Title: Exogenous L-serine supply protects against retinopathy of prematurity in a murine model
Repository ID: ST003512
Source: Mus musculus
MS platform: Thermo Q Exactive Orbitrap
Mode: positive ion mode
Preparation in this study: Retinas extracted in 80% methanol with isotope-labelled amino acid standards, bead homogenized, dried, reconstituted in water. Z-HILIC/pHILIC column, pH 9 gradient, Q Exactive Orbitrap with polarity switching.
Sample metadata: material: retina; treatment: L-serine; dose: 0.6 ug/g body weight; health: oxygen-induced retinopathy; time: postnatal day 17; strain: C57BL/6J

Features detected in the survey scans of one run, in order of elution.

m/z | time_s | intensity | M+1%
718.537 | 212 | 4.1e4 | -
838.560 | 212 | 3.4e4 | -
748.583 | 212 | 3.0e4 | -
364.268 | 212 | 2.9e4 | -
812.669 | 212 | 2.6e4 | -
776.557 | 213 | 1.3e5 | -
720.589 | 213 | 3.1e4 | -
327.200 | 213 | 3.0e4 | -
359.099 | 214 | 4.6e4 | -
179.127 | 214 | 2.8e4 | -
332.963 | 216 | 1.3e5 | -
168.992 | 216 | 1.2e5 | -
168.032 | 216 | 7.8e4 | -
229.914 | 216 | 4.5e4 | -
136.050 | 217 | 6.9e4 | -
274.935 | 217 | 3.8e4 | -
135.013 | 217 | 3.7e4 | -
231.912 | 217 | 2.7e4 | -
183.988 | 218 | 8.5e4 | -
135.992 | 220 | 9.8e4 | -
109.011 | 220 | 4.2e4 | -
273.943 | 220 | 4.2e4 | -
400.895 | 220 | 4.1e4 | -
157.169 | 220 | 3.2e4 | -
190.060 | 220 | 2.9e4 | -
183.004 | 221 | 1.1e5 | -
300.201 | 221 | 5.5e4 | -
283.174 | 221 | 5.4e4 | -
811.665 | 221 | 4.5e4 | -
207.004 | 221 | 4.2e4 | -
168.033 | 221 | 3.9e4 | -
317.936 | 221 | 3.6e4 | -
234.015 | 221 | 2.8e4 | -
181.972 | 222 | 1.9e5 | 9
371.314 | 222 | 9.3e4 | -
120.081 | 222 | 4.2e4 | -
240.967 | 223 | 6.4e4 | -
204.122 | 223 | 3.3e4 | -
137.018 | 223 | 3.2e4 | -
224.040 | 223 | 2.7e4 | -
192.122 | 225 | 2.7e5 | 9
199.983 | 225 | 1.4e5 | -
662.570 | 225 | 1.2e5 | 50
135.993 | 225 | 9.4e4 | -
331.948 | 225 | 8.8e4 | -
348.133 | 225 | 8.4e4 | -
752.557 | 225 | 7.8e4 | 53
340.393 | 225 | 3.0e4 | -
341.304 | 225 | 2.9e4 | -
744.552 | 225 | 2.8e4 | -
768.551 | 226 | 2.3e5 | -
476.899 | 226 | 1.1e5 | -
814.630 | 226 | 9.0e4 | 54
137.021 | 226 | 6.6e4 | -
459.872 | 226 | 4.5e4 | -
420.331 | 226 | 3.7e4 | -
785.651 | 226 | 2.8e4 | -
80.050 | 227 | 2.3e5 | -
181.025 | 227 | 1.1e5 | -
332.956 | 227 | 6.4e4 | -
192.159 | 227 | 6.3e4 | -
478.896 | 227 | 5.7e4 | -
333.947 | 227 | 4.9e4 | -
129.102 | 227 | 4.3e4 | -
286.200 | 227 | 4.0e4 | -
419.314 | 227 | 4.0e4 | -
812.543 | 227 | 3.3e4 | -
255.064 | 227 | 3.2e4 | -
238.969 | 228 | 1.3e5 | 16
504.930 | 228 | 1.0e5 | 20
108.056 | 228 | 8.1e4 | -
813.682 | 228 | 7.6e4 | -
135.992 | 228 | 6.7e4 | -
136.049 | 228 | 6.6e4 | -
759.635 | 228 | 4.9e4 | -
134.027 | 228 | 4.8e4 | -
145.013 | 228 | 3.8e4 | -
778.572 | 228 | 3.2e4 | -
120.056 | 229 | 8.9e4 | -
223.044 | 229 | 6.1e4 | -
192.887 | 229 | 3.0e4 | -
194.885 | 229 | 2.7e4 | -
322.846 | 229 | 2.5e4 | -
239.148 | 233 | 1.2e5 | -
324.844 | 233 | 3.7e4 | -
145.014 | 233 | 3.6e4 | -
234.917 | 233 | 2.7e4 | -
357.967 | 236 | 3.6e4 | -
281.106 | 236 | 3.5e4 | -
139.086 | 236 | 2.8e4 | -
179.062 | 236 | 2.6e4 | -
144.950 | 237 | 3.6e4 | -
75.056 | 239 | 9.9e4 | -
87.056 | 239 | 6.7e4 | -
128.082 | 239 | 4.9e4 | -
151.097 | 239 | 4.3e4 | -
156.076 | 239 | 3.8e4 | -
179.092 | 239 | 2.7e4 | -
141.077 | 239 | 2.6e4 | -
130.966 | 241 | 3.6e4 | -
341.040 | 241 | 2.6e4 | -
325.996 | 242 | 5.8e4 | -
364.105 | 242 | 5.5e4 | -
256.174 | 242 | 3.0e4 | -
366.103 | 242 | 2.7e4 | -
264.988 | 244 | 2.5e4 | -
146.063 | 245 | 1.1e5 | -
386.973 | 246 | 6.2e4 | -
174.021 | 247 | 7.7e4 | -
172.006 | 247 | 4.2e4 | -
338.951 | 247 | 2.9e4 | -
387.981 | 247 | 2.8e4 | -
109.076 | 249 | 9.7e4 | -
160.024 | 250 | 3.2e4 | -
162.040 | 251 | 3.5e4 | -
351.007 | 251 | 2.6e4 | -
383.987 | 253 | 3.1e5 | -
385.985 | 253 | 1.6e5 | -
162.058 | 253 | 9.8e4 | -
352.015 | 254 | 2.7e5 | 11
86.097 | 254 | 2.2e5 | -
296.978 | 254 | 1.7e5 | 10
415.976 | 254 | 8.8e4 | 14
134.060 | 254 | 4.6e4 | -
307.120 | 254 | 3.5e4 | -
195.122 | 255 | 2.2e5 | 8
448.974 | 255 | 3.7e4 | -
132.064 | 256 | 3.7e4 | -
342.947 | 260 | 2.2e5 | 6
176.037 | 260 | 8.1e4 | -
203.138 | 260 | 4.0e4 | -
219.079 | 262 | 3.7e4 | -
197.988 | 264 | 5.9e4 | -
466.990 | 266 | 9.5e4 | 14
178.035 | 266 | 3.7e4 | -
85.076 | 267 | 1.8e5 | -
110.071 | 267 | 1.7e5 | -
112.087 | 267 | 1.2e5 | -
137.082 | 267 | 1.1e5 | -
211.097 | 267 | 7.8e4 | -
126.066 | 267 | 6.6e4 | -
154.097 | 267 | 4.5e4 | -
128.081 | 267 | 4.0e4 | -
163.097 | 267 | 3.9e4 | -
165.113 | 267 | 3.8e4 | -
148.086 | 267 | 3.1e4 | -
149.082 | 267 | 3.1e4 | -
153.076 | 267 | 2.8e4 | -
103.087 | 267 | 2.7e4 | -
464.993 | 269 | 2.0e5 | -
86.060 | 269 | 1.3e5 | -
311.983 | 269 | 1.3e5 | -
79.042 | 269 | 1.2e5 | -
191.989 | 269 | 5.3e4 | -
814.686 | 269 | 4.5e4 | -
151.122 | 269 | 3.1e4 | -
495.021 | 269 | 3.0e4 | -
323.044 | 271 | 8.4e4 | -
236.017 | 271 | 4.6e4 | -
84.081 | 271 | 3.5e4 | -
285.297 | 271 | 3.3e4 | -
123.029 | 272 | 2.6e5 | -
84.688 | 272 | 5.9e4 | -
78.358 | 272 | 4.2e4 | -
123.129 | 273 | 1.4e5 | -
78.359 | 273 | 4.7e4 | -
97.048 | 273 | 3.3e4 | -
87.717 | 273 | 2.6e4 | -
321.046 | 274 | 1.9e5 | -
78.034 | 274 | 7.0e4 | -
324.036 | 274 | 6.8e4 | -
251.096 | 274 | 5.8e4 | -
313.981 | 274 | 5.8e4 | -
157.263 | 274 | 4.6e4 | -
88.459 | 274 | 2.8e4 | -
78.328 | 274 | 2.7e4 | -
87.267 | 274 | 2.7e4 | -
78.759 | 274 | 2.7e4 | -
152.056 | 274 | 2.5e4 | -
79.042 | 276 | 2.7e5 | -
122.676 | 276 | 1.0e5 | -
122.047 | 276 | 8.6e4 | -
89.060 | 276 | 8.6e4 | -
493.023 | 276 | 7.5e4 | -
462.163 | 276 | 4.5e4 | -
100.647 | 276 | 4.3e4 | -
187.155 | 276 | 3.6e4 | -
206.138 | 276 | 3.4e4 | -
235.117 | 276 | 3.3e4 | -
69.894 | 277 | 5.7e4 | -
574.807 | 277 | 5.5e4 | -
84.689 | 277 | 4.7e4 | -
78.360 | 277 | 4.4e4 | -
279.580 | 277 | 4.1e4 | -
84.523 | 277 | 3.7e4 | -
88.462 | 277 | 3.4e4 | -
84.640 | 277 | 2.6e4 | -
69.869 | 277 | 2.6e4 | -
78.359 | 278 | 8.4e4 | -
232.008 | 278 | 7.0e4 | -
84.689 | 278 | 6.9e4 | -
133.999 | 278 | 5.8e4 | -
353.843 | 278 | 4.9e4 | -
95.061 | 278 | 4.8e4 | -
115.540 | 278 | 4.7e4 | -
67.310 | 278 | 3.7e4 | -
629.054 | 278 | 3.6e4 | -
78.328 | 278 | 3.5e4 | -
489.772 | 278 | 3.3e4 | -
91.686 | 278 | 3.2e4 | -
69.011 | 278 | 2.9e4 | -
106.029 | 278 | 2.7e4 | -
69.894 | 278 | 2.6e4 | -
78.390 | 278 | 2.6e4 | -
100.603 | 278 | 2.6e4 | -
168.122 | 279 | 6.3e4 | -
88.460 | 279 | 5.7e4 | -
100.648 | 279 | 5.5e4 | -
120.011 | 279 | 5.1e4 | -
298.920 | 279 | 4.9e4 | -
147.055 | 279 | 4.7e4 | -
221.846 | 279 | 4.1e4 | -
905.840 | 279 | 3.3e4 | -
69.868 | 279 | 3.0e4 | -
123.435 | 281 | 9.5e4 | -
78.034 | 281 | 6.2e4 | -
123.431 | 281 | 4.8e4 | -
827.717 | 281 | 4.6e4 | -
347.242 | 281 | 3.8e4 | -
86.158 | 281 | 3.7e4 | -
122.681 | 281 | 3.6e4 | -
115.541 | 281 | 3.4e4 | -
78.361 | 281 | 3.4e4 | -
85.720 | 281 | 3.1e4 | -
787.666 | 281 | 2.9e4 | -
67.159 | 281 | 2.7e4 | -
83.370 | 281 | 2.6e4 | -
103.955 | 282 | 1.6e5 | -
120.064 | 282 | 7.8e4 | -
78.360 | 282 | 6.9e4 | -
69.895 | 282 | 5.7e4 | -
353.846 | 282 | 4.1e4 | -
226.460 | 282 | 3.4e4 | -
81.116 | 282 | 3.3e4 | -
69.896 | 282 | 3.3e4 | -
157.262 | 282 | 3.3e4 | -
905.852 | 282 | 3.2e4 | -
78.329 | 282 | 3.1e4 | -
115.485 | 282 | 2.9e4 | -
90.966 | 282 | 2.9e4 | -
91.205 | 282 | 2.8e4 | -
105.045 | 283 | 1.4e5 | -
226.003 | 283 | 1.3e5 | -
97.040 | 283 | 8.2e4 | -
130.966 | 283 | 5.8e4 | -
228.001 | 283 | 5.6e4 | -
88.461 | 283 | 5.4e4 | -
253.190 | 283 | 5.4e4 | -
462.169 | 283 | 4.5e4 | -
100.649 | 283 | 4.3e4 | -
137.082 | 283 | 4.3e4 | -
187.157 | 283 | 3.9e4 | -
103.075 | 283 | 3.9e4 | -
684.060 | 283 | 3.5e4 | -
145.979 | 283 | 3.3e4 | -
477.048 | 283 | 3.1e4 | -
88.399 | 283 | 2.8e4 | -
284.330 | 283 | 2.8e4 | -
144.950 | 284 | 4.1e4 | -
234.917 | 284 | 3.8e4 | -
88.112 | 284 | 3.7e4 | -
88.857 | 284 | 3.0e4 | -
237.910 | 286 | 1.0e5 | -
330.226 | 286 | 8.2e4 | -
109.076 | 286 | 7.4e4 | -
105.954 | 286 | 6.9e4 | -
221.849 | 286 | 4.3e4 | -
128.107 | 287 | 5.4e4 | -
194.885 | 287 | 4.3e4 | -
192.887 | 287 | 3.3e4 | -
102.092 | 287 | 2.9e4 | -
684.049 | 287 | 2.6e4 | -
736.573 | 288 | 3.4e4 | -
89.071 | 288 | 3.2e4 | -
759.571 | 288 | 2.9e4 | -
313.981 | 288 | 2.7e4 | -
147.010 | 289 | 8.3e4 | -
124.034 | 289 | 3.2e4 | -
127.050 | 290 | 2.4e5 | -
123.080 | 292 | 1.7e5 | -
123.031 | 293 | 2.0e5 | -
144.065 | 293 | 6.7e4 | -
192.068 | 293 | 5.7e4 | -
115.095 | 293 | 4.8e4 | -
298.096 | 293 | 3.8e4 | -
263.980 | 293 | 2.7e4 | -
183.988 | 294 | 8.0e4 | -
206.047 | 294 | 4.1e4 | -
217.106 | 299 | 1.0e5 | -
332.138 | 299 | 3.3e4 | -
330.122 | 301 | 6.5e4 | -
249.072 | 302 | 4.9e4 | -
186.148 | 302 | 3.2e4 | -
108.045 | 302 | 2.9e4 | -
118.086 | 303 | 4.8e4 | -
145.013 | 303 | 4.1e4 | -
152.056 | 303 | 3.1e4 | -
145.985 | 304 | 1.8e5 | -
136.039 | 304 | 1.6e5 | -
103.955 | 304 | 1.4e5 | -
266.062 | 304 | 1.4e5 | -
282.119 | 304 | 1.3e5 | -
121.966 | 304 | 9.4e4 | -
205.063 | 304 | 8.9e4 | -
147.983 | 304 | 7.6e4 | -
148.042 | 304 | 6.5e4 | -
249.035 | 304 | 6.2e4 | -
173.080 | 304 | 5.1e4 | -
359.149 | 304 | 3.9e4 | 26
106.032 | 306 | 2.0e5 | -
177.065 | 306 | 5.6e4 | -
204.032 | 307 | 7.9e4 | -
120.065 | 308 | 4.6e4 | -
145.014 | 310 | 3.6e4 | -
112.087 | 312 | 2.0e5 | -
87.056 | 312 | 1.9e5 | -
75.056 | 312 | 1.8e5 | -
97.076 | 312 | 1.5e5 | -
99.056 | 312 | 1.4e5 | -
140.081 | 312 | 1.4e5 | -
84.056 | 312 | 1.3e5 | -
89.071 | 312 | 1.1e5 | -
85.076 | 312 | 1.0e5 | -
113.071 | 312 | 9.8e4 | -
137.082 | 312 | 9.2e4 | -
127.086 | 312 | 8.0e4 | -
126.066 | 312 | 7.0e4 | -
88.051 | 312 | 6.9e4 | -
115.087 | 312 | 6.9e4 | -
128.082 | 312 | 6.7e4 | -
103.087 | 312 | 6.7e4 | -
85.040 | 312 | 6.5e4 | -
154.097 | 312 | 5.5e4 | -
131.081 | 312 | 5.0e4 | -
100.051 | 312 | 5.0e4 | -
170.092 | 312 | 4.3e4 | -
130.061 | 312 | 4.1e4 | -
129.066 | 312 | 3.2e4 | -
99.092 | 312 | 2.8e4 | -
144.950 | 313 | 4.1e4 | -
79.022 | 315 | 1.4e5 | -
229.049 | 315 | 7.7e4 | -
123.964 | 315 | 3.9e4 | -
281.047 | 315 | 2.8e4 | -
105.953 | 316 | 6.1e4 | -
349.073 | 317 | 2.5e4 | -
137.082 | 319 | 8.8e4 | -
256.114 | 319 | 3.7e4 | -
239.000 | 319 | 2.9e4 | -
231.079 | 319 | 2.5e4 | -
151.061 | 320 | 1.0e5 | -
306.910 | 320 | 4.8e4 | -
487.837 | 320 | 3.8e4 | -
485.839 | 320 | 3.7e4 | -
120.081 | 320 | 2.6e4 | -
227.943 | 323 | 7.2e4 | -
172.096 | 323 | 4.7e4 | -
157.169 | 323 | 4.4e4 | -
408.870 | 323 | 4.1e4 | -
252.108 | 323 | 4.0e4 | -
406.872 | 323 | 3.5e4 | -
365.846 | 323 | 3.4e4 | -
367.844 | 323 | 2.8e4 | -
256.262 | 324 | 3.2e5 | -
303.924 | 324 | 3.0e5 | 5
116.071 | 324 | 9.3e4 | -
197.988 | 324 | 8.0e4 | -
131.034 | 324 | 2.7e4 | -
217.154 | 324 | 2.5e4 | -
140.143 | 326 | 3.1e4 | -
122.071 | 327 | 1.7e5 | -
110.071 | 327 | 1.5e5 | -
137.082 | 327 | 1.2e5 | -
112.087 | 327 | 1.2e5 | -
140.081 | 327 | 9.2e4 | -
125.082 | 327 | 5.9e4 | -
126.066 | 327 | 5.8e4 | -
136.087 | 327 | 4.5e4 | -
123.066 | 327 | 3.9e4 | -
99.044 | 327 | 3.3e4 | -
156.076 | 327 | 3.3e4 | -
149.082 | 327 | 3.3e4 | -
184.920 | 327 | 2.9e4 | -
153.077 | 327 | 2.9e4 | -
179.092 | 327 | 2.9e4 | -
170.092 | 327 | 2.7e4 | -
142.122 | 327 | 2.5e4 | -
112.051 | 328 | 3.0e5 | 4
305.214 | 328 | 4.6e4 | -
81.034 | 328 | 4.3e4 | -
